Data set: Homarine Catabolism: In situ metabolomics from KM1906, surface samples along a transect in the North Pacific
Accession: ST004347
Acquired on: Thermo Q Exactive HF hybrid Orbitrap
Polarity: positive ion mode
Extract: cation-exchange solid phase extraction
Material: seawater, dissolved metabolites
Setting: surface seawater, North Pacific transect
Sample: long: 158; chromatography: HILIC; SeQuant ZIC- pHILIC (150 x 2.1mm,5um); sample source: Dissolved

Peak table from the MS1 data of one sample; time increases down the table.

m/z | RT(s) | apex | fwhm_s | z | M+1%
180.939 | 1304 | 2.0e4 | 118 | - | -
120.072 | 1304 | 1.7e4 | 20 | - | -
120.056 | 1305 | 8.0e4 | 13 | - | -
85.051 | 1305 | 7.4e4 | 14 | - | -
236.113 | 1305 | 6.7e4 | 173 | - | -
159.022 | 1305 | 6.4e4 | 5 | - | -
124.051 | 1305 | 3.3e4 | 18 | - | -
144.081 | 1305 | 2.9e4 | 17 | - | -
171.101 | 1305 | 2.9e4 | 23 | - | -
86.097 | 1305 | 2.9e4 | 13 | - | -
108.045 | 1305 | 2.6e4 | 16 | - | -
175.053 | 1305 | 2.5e4 | 32 | - | -
111.117 | 1305 | 2.5e4 | 132 | - | -
120.081 | 1305 | 2.5e4 | 7 | - | -
148.112 | 1305 | 2.4e4 | 17 | - | -
121.051 | 1305 | 1.9e4 | 6 | - | -
159.027 | 1305 | 1.9e4 | 12 | - | -
204.913 | 1305 | 1.6e4 | 10 | - | -
97.040 | 1305 | 7.4e4 | 17 | - | -
69.045 | 1305 | 4.9e4 | 16 | - | -
97.051 | 1305 | 3.8e4 | 14 | - | -
107.061 | 1305 | 3.5e4 | 5 | - | -
70.041 | 1305 | 3.1e4 | 11 | - | -
106.065 | 1305 | 2.9e4 | 4 | - | -
130.065 | 1306 | 1.8e4 | 118 | - | -
75.094 | 1306 | 1.7e4 | 11 | - | -
67.042 | 1306 | 1.6e4 | 52 | - | -
129.127 | 1306 | 1.5e4 | 18 | - | -
150.027 | 1307 | 3.1e4 | 114 | - | -
182.027 | 1307 | 2.1e4 | 48 | - | -
442.901 | 1307 | 1.7e4 | 20 | - | -
173.081 | 1307 | 1.7e4 | 39 | - | -
133.101 | 1307 | 1.6e4 | 16 | - | -
73.040 | 1308 | 3.1e4 | 16 | - | -
159.065 | 1308 | 2.8e4 | 27 | - | -
246.099 | 1309 | 2.7e4 | 75 | - | -
234.133 | 1309 | 2.2e4 | 24 | - | -
109.076 | 1309 | 2.0e4 | 14 | - | -
482.836 | 1309 | 1.8e4 | 26 | - | -
180.102 | 1309 | 1.7e4 | 9 | - | -
138.091 | 1309 | 1.7e4 | 6 | - | -
170.154 | 1309 | 1.6e4 | 28 | - | -
215.164 | 1310 | 3.2e4 | 18 | - | -
157.122 | 1310 | 2.5e4 | 15 | - | -
95.019 | 1310 | 2.4e4 | 101 | - | -
233.122 | 1310 | 2.0e4 | 13 | - | -
127.087 | 1310 | 1.9e4 | 31 | - | -
179.010 | 1310 | 1.5e4 | 16 | - | -
183.102 | 1311 | 2.6e4 | 6 | - | -
334.089 | 1312 | 1.7e4 | 14 | - | -
193.002 | 1313 | 1.9e4 | 13 | - | -
72.045 | 1313 | 1.9e4 | 56 | - | -
216.159 | 1314 | 2.0e4 | 30 | - | -
91.029 | 1314 | 1.9e4 | 9 | - | -
346.882 | 1314 | 1.7e4 | 15 | - | -
123.080 | 1315 | 1.9e4 | 68 | - | -
105.034 | 1316 | 2.7e4 | 18 | - | -
